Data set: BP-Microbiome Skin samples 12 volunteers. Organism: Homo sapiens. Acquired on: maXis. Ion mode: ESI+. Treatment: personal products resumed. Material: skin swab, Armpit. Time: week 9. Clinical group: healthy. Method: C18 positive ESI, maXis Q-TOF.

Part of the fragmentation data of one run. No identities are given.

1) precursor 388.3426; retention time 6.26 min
```
(85.096,47)
(107.069,44)
(150.113,37)
(260.888,42)
(326.276,45)
(331.134,36)
(347.213,40)
(357.703,58)
(378.228,40)
(388.347,100)
```

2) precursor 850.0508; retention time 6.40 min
```
(132.986,45)
(175.989,49)
(227.933,51)
(245.947,64)
(317.938,56)
(342.907,45)
(365.128,46)
(487.222,50)
(807.999,100)
(850.061,90)
```

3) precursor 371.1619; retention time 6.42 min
```
(147.060,35)
(183.796,53)
(217.005,38)
(263.231,39)
(314.213,46)
(324.866,38)
(331.219,50)
(337.170,35)
(351.176,39)
(371.166,100)
```

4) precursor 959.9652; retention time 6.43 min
```
(353.195,30)
(420.001,24)
(429.123,24)
(597.348,27)
(617.410,30)
(773.038,27)
(797.307,24)
(807.459,24)
(917.209,22)
(959.966,100)
```

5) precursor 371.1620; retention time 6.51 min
```
(90.976,56)
(108.076,40)
(147.060,35)
(177.009,31)
(238.077,35)
(245.065,41)
(283.256,32)
(310.311,51)
(356.321,40)
(371.162,100)
```

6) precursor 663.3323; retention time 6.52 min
```
(239.084,24)
(305.250,25)
(306.951,28)
(307.101,22)
(371.175,21)
(435.376,26)
(543.387,44)
(557.233,22)
(661.451,33)
(663.330,100)
```

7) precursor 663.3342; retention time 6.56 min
```
(140.068,43)
(255.182,40)
(273.150,57)
(293.178,45)
(383.283,41)
(385.168,41)
(617.213,43)
(660.753,42)
(661.444,42)
(663.338,100)
```

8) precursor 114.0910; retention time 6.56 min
```
(113.897,24)
(114.090,100)
```

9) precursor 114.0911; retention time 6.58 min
```
(113.105,15)
(114.093,100)
```

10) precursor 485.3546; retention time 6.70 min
```
(113.135,57)
(221.134,76)
(252.158,66)
(257.252,57)
(265.156,64)
(378.197,59)
(385.266,54)
(393.248,85)
(476.841,86)
(477.350,100)
```

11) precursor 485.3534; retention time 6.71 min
```
(89.061,65)
(133.088,72)
(144.074,47)
(177.113,100)
(243.149,48)
(384.234,46)
(476.836,91)
(477.337,86)
(477.839,63)
(479.812,54)
```

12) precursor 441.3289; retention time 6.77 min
```
(89.058,55)
(177.111,94)
(243.151,93)
(245.894,52)
(340.208,100)
(348.724,78)
(423.274,53)
(432.814,73)
(433.816,86)
(435.295,59)
```

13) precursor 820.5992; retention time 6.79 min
```
(89.058,44)
(97.104,31)
(117.091,42)
(133.087,33)
(202.935,31)
(257.247,34)
(349.153,30)
(397.013,25)
(803.564,39)
(820.596,100)
```

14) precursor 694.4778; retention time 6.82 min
```
(90.061,16)
(133.084,14)
(305.202,16)
(352.911,13)
(455.815,15)
(533.315,15)
(622.424,16)
(635.080,12)
(639.325,12)
(694.479,100)
```

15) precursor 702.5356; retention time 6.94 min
```
(86.104,20)
(111.114,20)
(117.091,21)
(127.141,18)
(133.084,49)
(177.112,17)
(251.077,17)
(504.794,19)
(685.531,28)
(702.535,100)
```

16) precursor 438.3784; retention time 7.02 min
```
(89.058,41)
(133.085,32)
(151.096,35)
(177.110,74)
(183.208,33)
(235.053,39)
(239.147,75)
(315.271,32)
(421.352,100)
(422.440,37)
```

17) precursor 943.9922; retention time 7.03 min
```
(335.974,21)
(417.263,30)
(479.151,19)
(499.110,25)
(503.263,19)
(527.815,21)
(635.365,21)
(687.336,26)
(829.897,19)
(943.981,100)
```

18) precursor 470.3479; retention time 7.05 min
```
(80.948,37)
(85.103,37)
(113.124,42)
(133.085,100)
(134.084,38)
(188.108,46)
(276.151,36)
(363.236,35)
(461.830,85)
(464.306,34)
```

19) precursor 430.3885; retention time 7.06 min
```
(91.994,20)
(217.078,17)
(260.892,17)
(271.264,20)
(276.155,25)
(288.837,15)
(310.363,16)
(311.291,100)
(312.294,16)
(430.393,60)
```

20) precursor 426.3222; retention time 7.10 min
```
(133.085,34)
(151.097,38)
(155.098,45)
(175.950,32)
(243.149,41)
(266.181,31)
(276.148,42)
(318.193,100)
(418.308,32)
(420.310,33)
```

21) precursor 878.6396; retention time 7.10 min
```
(133.085,45)
(177.104,34)
(224.843,41)
(227.231,32)
(381.269,33)
(429.275,47)
(569.339,32)
(638.566,34)
(861.607,45)
(878.639,100)
```

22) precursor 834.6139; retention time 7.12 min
```
(133.086,54)
(141.159,31)
(175.963,28)
(177.116,31)
(223.109,27)
(287.103,26)
(471.240,34)
(579.043,27)
(808.007,35)
(834.618,100)
```

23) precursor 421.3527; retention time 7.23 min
```
(80.950,23)
(89.061,35)
(113.131,22)
(133.100,27)
(181.127,23)
(187.150,28)
(199.122,30)
(235.132,24)
(239.150,100)
(240.179,23)
```

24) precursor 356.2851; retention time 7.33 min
```
(95.083,18)
(97.104,20)
(138.126,20)
(198.183,17)
(205.082,24)
(212.232,17)
(331.319,21)
(338.343,45)
(339.343,28)
(356.285,100)
```

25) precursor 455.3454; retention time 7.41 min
```
(133.087,100)
(166.095,43)
(177.111,49)
(319.745,43)
(328.258,45)
(348.718,62)
(427.296,45)
(446.834,57)
(447.829,66)
(448.334,46)
```

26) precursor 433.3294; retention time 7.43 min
```
(111.116,50)
(133.084,100)
(141.164,62)
(226.953,55)
(276.165,50)
(318.201,59)
(318.698,58)
(424.826,61)
(427.297,56)
(431.255,59)
```

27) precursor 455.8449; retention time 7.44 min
```
(89.056,66)
(102.071,100)
(125.132,73)
(133.089,81)
(197.226,66)
(254.148,82)
(325.290,66)
(438.826,76)
(447.413,78)
(447.808,68)
```

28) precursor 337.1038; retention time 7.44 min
```
(185.019,37)
(206.991,26)
(224.019,42)
(224.126,35)
(229.900,37)
(264.203,28)
(291.014,34)
(291.061,42)
(329.199,29)
(337.108,100)
```

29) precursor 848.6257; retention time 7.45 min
```
(89.060,33)
(177.112,25)
(207.074,33)
(239.029,30)
(258.118,30)
(299.189,25)
(348.837,26)
(693.993,24)
(808.006,32)
(848.632,100)
```

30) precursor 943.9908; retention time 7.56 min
```
(263.160,28)
(325.211,30)
(361.216,35)
(396.043,30)
(453.103,25)
(505.165,34)
(660.396,23)
(742.634,29)
(810.530,26)
(943.999,100)
```

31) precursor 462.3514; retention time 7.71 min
```
(85.102,28)
(89.056,43)
(221.133,30)
(334.773,28)
(335.766,30)
(340.207,100)
(349.223,32)
(351.709,37)
(454.352,29)
(456.326,36)
```

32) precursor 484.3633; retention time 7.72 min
```
(85.103,32)
(113.139,35)
(133.084,36)
(177.128,32)
(369.006,33)
(370.738,29)
(467.333,33)
(475.850,100)
(476.350,31)
(476.861,46)
```

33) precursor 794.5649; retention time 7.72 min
```
(173.153,30)
(285.163,36)
(304.900,36)
(331.196,32)
(436.355,39)
(441.749,30)
(673.672,30)
(735.161,33)
(790.591,30)
(794.566,100)
```

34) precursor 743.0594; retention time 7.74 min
```
(115.111,100)
(117.089,36)
(173.155,51)
(233.171,42)
(270.220,69)
(298.731,37)
(366.967,38)
(463.358,66)
(467.312,35)
(647.469,40)
```

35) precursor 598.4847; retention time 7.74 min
```
(97.098,41)
(281.249,41)
(329.202,36)
(339.851,37)
(361.915,39)
(419.749,40)
(516.392,41)
(587.430,54)
(595.410,44)
(598.487,100)
```

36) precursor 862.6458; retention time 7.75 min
```
(125.130,24)
(127.148,16)
(133.085,37)
(211.269,17)
(221.130,15)
(284.851,15)
(397.164,14)
(533.260,16)
(860.645,17)
(862.638,100)
```

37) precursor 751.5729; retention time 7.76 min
```
(115.107,60)
(117.090,33)
(134.123,34)
(173.155,75)
(175.133,37)
(241.196,33)
(308.269,41)
(357.286,35)
(743.545,33)
(751.567,100)
```

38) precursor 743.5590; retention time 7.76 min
```
(115.112,68)
(157.122,80)
(173.155,78)
(173.187,54)
(233.173,100)
(270.715,47)
(272.202,48)
(298.969,48)
(444.351,45)
(647.471,74)
```

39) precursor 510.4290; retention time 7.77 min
```
(89.061,80)
(133.085,96)
(283.173,54)
(309.247,42)
(327.995,46)
(399.223,45)
(469.743,50)
(493.406,100)
(494.417,47)
(502.849,45)
```

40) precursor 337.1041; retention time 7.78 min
```
(82.948,34)
(101.059,35)
(129.070,40)
(164.934,20)
(215.196,34)
(235.059,22)
(279.186,20)
(319.280,24)
(321.276,18)
(337.105,100)
```

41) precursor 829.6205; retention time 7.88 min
```
(101.091,15)
(115.111,56)
(117.089,29)
(159.142,13)
(173.155,100)
(174.157,19)
(175.132,24)
(196.020,14)
(231.196,46)
(289.236,14)
```

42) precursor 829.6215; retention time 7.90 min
```
(101.096,30)
(115.111,89)
(117.091,62)
(173.152,100)
(191.168,24)
(231.194,55)
(249.206,24)
(289.247,29)
(487.701,23)
(825.975,30)
```

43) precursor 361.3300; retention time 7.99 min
```
(89.058,96)
(107.067,31)
(113.135,29)
(122.003,34)
(127.146,29)
(133.084,37)
(151.096,100)
(152.095,35)
(223.162,31)
(300.307,32)
```

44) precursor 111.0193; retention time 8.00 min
```
(79.016,61)
(82.041,100)
(98.930,89)
(100.011,91)
(100.961,95)
(109.016,98)
```

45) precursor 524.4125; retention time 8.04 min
```
(133.084,38)
(137.130,30)
(211.091,62)
(283.167,30)
(479.389,57)
(483.715,36)
(489.384,31)
(507.430,46)
(522.370,40)
(524.407,100)
```

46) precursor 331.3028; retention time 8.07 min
```
(149.058,79)
(151.145,41)
(153.092,54)
(183.179,45)
(206.894,40)
(286.060,40)
(287.238,46)
(313.242,63)
(313.284,54)
(331.299,100)
```

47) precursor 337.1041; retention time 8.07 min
```
(89.062,27)
(149.150,12)
(190.897,24)
(228.198,2)
(229.967,20)
(252.866,11)
(254.132,24)
(300.807,20)
(319.280,17)
(337.101,100)
```

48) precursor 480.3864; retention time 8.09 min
```
(214.966,71)
(242.171,59)
(275.953,58)
(435.293,58)
(435.367,100)
(437.374,58)
(463.311,55)
(464.375,68)
(478.382,57)
(480.389,91)
```

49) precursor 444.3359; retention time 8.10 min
```
(115.074,47)
(117.093,100)
(166.129,66)
(173.154,53)
(175.112,49)
(175.133,58)
(247.033,49)
(281.906,47)
(407.328,50)
(444.342,68)
```

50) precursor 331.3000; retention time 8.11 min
```
(117.076,50)
(149.062,42)
(249.121,32)
(269.206,45)
(281.202,38)
(285.831,32)
(287.161,32)
(313.288,37)
(329.195,47)
(331.300,100)
```

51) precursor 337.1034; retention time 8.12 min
```
(135.832,4)
(142.119,26)
(184.886,35)
(210.013,31)
(268.968,31)
(334.976,20)
(337.105,100)
```

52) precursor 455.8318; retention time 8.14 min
```
(115.112,100)
(117.094,31)
(173.154,79)
(174.155,29)
(185.135,30)
(191.177,33)
(233.176,40)
(246.053,30)
(423.332,31)
(425.335,36)
```

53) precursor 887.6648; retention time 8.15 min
```
(101.094,25)
(115.111,99)
(117.092,42)
(173.154,100)
(177.149,26)
(231.195,64)
(307.241,36)
(347.280,29)
(450.247,29)
(639.466,23)
```

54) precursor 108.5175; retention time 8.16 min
```
(96.734,21)
(99.513,49)
(108.517,100)
```

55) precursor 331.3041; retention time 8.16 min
```
(95.048,42)
(97.043,32)
(117.067,31)
(149.060,41)
(232.891,39)
(249.172,40)
(305.803,27)
(313.291,39)
(314.291,31)
(331.306,100)
```

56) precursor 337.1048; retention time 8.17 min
```
(136.075,37)
(151.099,30)
(156.993,26)
(162.906,32)
(168.864,43)
(200.865,42)
(208.892,38)
(291.278,34)
(319.298,27)
(337.105,100)
```

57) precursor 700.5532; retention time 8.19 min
```
(127.155,54)
(158.959,45)
(317.166,46)
(339.177,45)
(441.056,44)
(456.057,68)
(631.164,54)
(633.108,41)
(643.096,52)
(700.547,100)
```

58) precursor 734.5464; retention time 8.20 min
```
(99.081,60)
(101.103,43)
(115.078,58)
(115.113,75)
(173.153,100)
(225.172,43)
(231.195,48)
(269.251,48)
(280.133,48)
(490.852,47)
```

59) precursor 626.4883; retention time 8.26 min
```
(98.106,43)
(99.081,47)
(118.091,48)
(133.087,95)
(139.111,43)
(177.112,100)
(239.093,58)
(265.167,62)
(562.082,47)
(626.482,96)
```

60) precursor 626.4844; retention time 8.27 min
```
(101.057,30)
(117.057,44)
(133.089,31)
(177.112,25)
(193.142,29)
(366.144,23)
(424.793,24)
(578.464,27)
(609.480,30)
(626.486,100)
```

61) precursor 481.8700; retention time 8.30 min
```
(81.031,48)
(115.114,89)
(116.113,35)
(117.090,100)
(173.152,65)
(231.194,36)
(233.176,67)
(239.152,34)
(289.233,32)
(463.397,36)
```

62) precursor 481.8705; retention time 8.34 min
```
(81.031,18)
(115.111,98)
(117.091,73)
(173.153,100)
(174.157,19)
(175.134,41)
(185.129,17)
(231.196,29)
(233.175,19)
(261.207,14)
```

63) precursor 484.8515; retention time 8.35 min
```
(101.092,23)
(115.112,100)
(117.090,74)
(173.156,45)
(175.135,60)
(185.132,53)
(214.156,25)
(233.175,43)
(289.240,31)
(291.215,31)
```

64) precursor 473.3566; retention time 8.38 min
```
(116.052,38)
(117.091,100)
(124.885,52)
(173.116,39)
(173.156,77)
(175.132,91)
(193.117,38)
(217.122,38)
(291.231,38)
(470.760,43)
```

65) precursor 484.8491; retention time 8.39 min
```
(81.031,49)
(101.095,41)
(115.110,63)
(117.092,70)
(118.096,32)
(158.126,30)
(173.150,100)
(175.133,39)
(177.115,31)
(319.253,32)
```

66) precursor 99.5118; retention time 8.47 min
```
(88.005,50)
(96.591,5)
(99.514,100)
```

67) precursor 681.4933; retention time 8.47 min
```
(89.064,45)
(115.110,42)
(175.094,41)
(177.109,79)
(232.124,38)
(377.212,55)
(664.468,42)
(672.975,63)
(673.474,65)
(681.486,100)
```

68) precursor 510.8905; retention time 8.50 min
```
(81.034,19)
(115.073,24)
(115.110,100)
(116.116,27)
(117.091,60)
(173.153,79)
(175.132,34)
(231.194,38)
(233.170,58)
(349.265,24)
```

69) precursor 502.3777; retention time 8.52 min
```
(101.096,27)
(115.111,63)
(117.091,100)
(157.120,27)
(182.131,29)
(204.166,27)
(233.176,65)
(326.782,27)
(467.380,27)
(499.404,31)
```

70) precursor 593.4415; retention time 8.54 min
```
(89.058,49)
(102.067,30)
(133.086,40)
(177.114,32)
(584.928,100)
(585.425,82)
(585.929,40)
(585.959,29)
(587.909,36)
(593.443,75)
```

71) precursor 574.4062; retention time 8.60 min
```
(113.059,40)
(133.088,85)
(177.110,100)
(562.924,65)
(563.417,51)
(563.915,50)
(565.388,37)
(565.897,38)
(571.921,50)
(574.409,43)
```

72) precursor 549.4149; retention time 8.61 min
```
(89.060,91)
(102.068,53)
(133.087,100)
(177.112,60)
(417.242,48)
(540.899,70)
(541.397,70)
(543.374,72)
(543.888,46)
(549.414,73)
```

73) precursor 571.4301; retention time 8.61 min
```
(133.086,86)
(177.110,44)
(237.204,46)
(283.213,46)
(334.780,43)
(352.250,45)
(439.243,45)
(560.349,44)
(563.409,44)
(571.432,100)
```

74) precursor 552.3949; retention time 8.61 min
```
(124.082,39)
(133.086,100)
(177.112,52)
(320.190,46)
(406.253,46)
(415.747,47)
(540.906,88)
(541.398,61)
(542.393,42)
(550.624,53)
```

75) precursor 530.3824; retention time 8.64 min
```
(89.059,91)
(113.133,53)
(140.960,100)
(221.140,51)
(298.165,53)
(327.200,74)
(519.387,95)
(519.890,90)
(525.284,54)
(527.400,53)
```

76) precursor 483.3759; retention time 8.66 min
```
(89.061,100)
(120.074,30)
(124.083,59)
(127.146,30)
(133.084,41)
(177.111,58)
(193.120,35)
(254.145,30)
(344.765,31)
(351.194,36)
```

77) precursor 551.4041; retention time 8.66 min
```
(115.112,94)
(116.115,42)
(117.091,81)
(159.135,54)
(173.153,100)
(214.153,66)
(243.176,36)
(270.223,35)
(272.200,38)
(548.431,35)
```

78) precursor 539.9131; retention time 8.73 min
```
(81.031,20)
(115.112,100)
(116.114,24)
(117.090,100)
(173.153,84)
(175.133,52)
(214.153,24)
(231.197,34)
(233.175,44)
(347.274,14)
```

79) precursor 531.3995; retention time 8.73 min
```
(115.115,43)
(117.091,56)
(144.072,38)
(173.153,78)
(175.134,78)
(233.119,41)
(233.174,100)
(235.962,37)
(292.185,37)
(394.293,38)
```

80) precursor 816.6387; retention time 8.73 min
```
(89.058,18)
(104.963,10)
(127.146,10)
(133.085,10)
(177.112,17)
(223.154,9)
(239.167,10)
(380.203,11)
(539.383,10)
(816.643,100)
```

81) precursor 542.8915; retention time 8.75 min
```
(81.031,19)
(101.096,13)
(115.112,73)
(117.091,63)
(173.154,100)
(175.133,20)
(185.132,14)
(231.194,28)
(233.175,21)
(243.175,14)
```

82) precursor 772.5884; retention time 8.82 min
```
(115.112,65)
(117.090,29)
(173.153,100)
(175.130,40)
(231.196,53)
(233.176,31)
(241.197,21)
(289.252,32)
(299.243,34)
(347.272,27)
```

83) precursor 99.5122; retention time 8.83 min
```
(97.990,100)
```

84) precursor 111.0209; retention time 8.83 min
```
(96.010,35)
(97.010,7)
(98.005,46)
(100.015,100)
(100.954,15)
(101.013,35)
(109.016,46)
```

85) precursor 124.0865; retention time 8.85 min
```
(107.061,20)
(124.088,100)
```

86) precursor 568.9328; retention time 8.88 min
```
(115.071,23)
(115.110,40)
(117.090,38)
(173.153,100)
(175.130,53)
(214.156,32)
(233.175,28)
(251.182,31)
(261.710,28)
(559.352,22)
```

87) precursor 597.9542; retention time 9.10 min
```
(101.095,25)
(115.112,79)
(117.091,74)
(173.155,100)
(175.131,29)
(214.155,23)
(231.195,48)
(233.175,28)
(289.238,23)
(298.737,22)
```

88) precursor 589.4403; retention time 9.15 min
```
(101.093,48)
(115.075,41)
(115.109,50)
(117.092,69)
(173.153,100)
(174.156,43)
(175.133,59)
(203.165,35)
(216.923,32)
(233.175,36)
```

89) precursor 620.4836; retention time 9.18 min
```
(115.112,52)
(117.096,60)
(173.152,100)
(218.916,50)
(249.213,58)
(278.234,52)
(405.319,49)
(611.955,85)
(617.405,60)
(618.933,70)
```

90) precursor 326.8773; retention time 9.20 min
```
(90.976,100)
(158.962,37)
(190.927,20)
(243.872,15)
(261.891,27)
(266.136,20)
(269.921,23)
(279.894,27)
(281.916,25)
(325.315,26)
```

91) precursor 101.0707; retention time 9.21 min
```
(100.086,18)
(101.072,100)
(101.205,9)
```

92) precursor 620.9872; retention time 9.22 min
```
(115.114,94)
(173.157,83)
(196.182,67)
(216.930,82)
(231.207,85)
(255.235,82)
(303.111,71)
(314.207,86)
(532.719,68)
(619.437,100)
```

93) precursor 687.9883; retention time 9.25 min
```
(117.094,34)
(157.121,32)
(233.189,38)
(352.893,43)
(466.359,31)
(548.382,40)
(609.445,32)
(623.458,33)
(685.429,43)
(687.984,100)
```

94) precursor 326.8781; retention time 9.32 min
```
(80.945,37)
(90.977,41)
(107.966,31)
(135.004,63)
(158.964,100)
(230.893,35)
(240.874,51)
(279.901,51)
(292.145,29)
(325.168,59)
```

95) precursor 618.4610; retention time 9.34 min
```
(117.090,100)
(118.109,45)
(173.154,54)
(175.133,95)
(204.153,41)
(233.173,75)
(273.213,41)
(283.900,49)
(349.269,42)
(378.016,45)
```

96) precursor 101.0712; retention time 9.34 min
```
(80.210,36)
(101.070,100)
```

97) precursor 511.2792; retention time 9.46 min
```
(133.087,29)
(142.939,100)
(156.140,27)
(217.114,33)
(238.900,29)
(243.156,27)
(284.181,33)
(295.884,30)
(440.836,33)
(471.753,31)
```

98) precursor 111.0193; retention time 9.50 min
```
(99.511,33)
(102.316,33)
(108.521,100)
(109.022,49)
(109.513,56)
```

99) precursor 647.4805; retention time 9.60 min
```
(115.112,80)
(117.090,100)
(132.068,37)
(158.126,41)
(173.153,70)
(174.145,39)
(175.133,94)
(231.198,52)
(291.208,36)
(412.765,40)
```

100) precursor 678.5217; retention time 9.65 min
```
(115.113,61)
(117.090,50)
(173.159,46)
(175.134,43)
(233.180,66)
(280.690,39)
(293.080,40)
(305.077,40)
(670.020,42)
(678.520,100)
```

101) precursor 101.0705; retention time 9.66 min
```
(80.674,4)
(101.073,100)
```

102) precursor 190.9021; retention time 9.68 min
```
(170.854,5)
(174.051,45)
(190.903,100)
```

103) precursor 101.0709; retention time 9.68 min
```
(100.111,30)
(100.511,40)
(101.070,100)
```

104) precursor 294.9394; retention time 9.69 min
```
(90.978,100)
(121.100,28)
(122.985,23)
(139.147,37)
(158.964,74)
(175.107,39)
(226.952,74)
(226.984,58)
(238.126,61)
(277.177,31)
```

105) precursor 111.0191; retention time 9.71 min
```
(99.511,49)
(100.509,33)
(101.506,25)
(108.518,100)
(109.514,55)
```

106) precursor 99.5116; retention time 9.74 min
```
(99.091,87)
(99.509,100)
```

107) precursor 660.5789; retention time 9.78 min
```
(117.090,38)
(133.114,29)
(173.154,86)
(177.123,30)
(203.168,28)
(247.062,31)
(283.257,34)
(307.259,100)
(326.879,30)
(656.001,29)
```

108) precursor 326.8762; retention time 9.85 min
```
(90.975,24)
(135.022,22)
(158.964,100)
(159.971,25)
(184.898,21)
(190.906,22)
(208.915,20)
(236.198,21)
(238.912,25)
(305.011,20)
```

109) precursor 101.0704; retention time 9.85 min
```
(98.041,15)
(101.072,100)
```

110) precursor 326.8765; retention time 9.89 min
```
(90.975,100)
(98.958,12)
(158.965,54)
(176.166,23)
(200.857,14)
(256.868,27)
(258.972,16)
(264.837,21)
(281.896,12)
(325.236,14)
```

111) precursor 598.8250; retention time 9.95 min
```
(90.972,41)
(158.962,100)
(226.952,38)
(242.849,35)
(252.876,43)
(298.880,39)
(321.889,40)
(329.827,41)
(356.834,44)
(498.921,47)
```

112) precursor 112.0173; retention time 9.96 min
```
(89.000,39)
(97.008,72)
(98.007,68)
(98.961,38)
(99.006,34)
(100.013,38)
(100.035,44)
(101.010,34)
(109.018,100)
(110.017,34)
```

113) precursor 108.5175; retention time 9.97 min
```
(87.003,65)
(89.004,27)
(90.948,25)
(95.010,24)
(95.033,36)
(97.010,33)
(97.049,13)
(98.013,100)
(98.887,11)
(98.976,9)
```

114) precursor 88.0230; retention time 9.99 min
```
(74.940,96)
(79.018,100)
```

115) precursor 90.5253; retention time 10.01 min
```
(77.998,11)
(79.017,25)
(79.076,8)
(87.005,24)
(87.066,4)
(88.023,100)
(88.041,13)
(88.078,2)
(88.097,2)
```
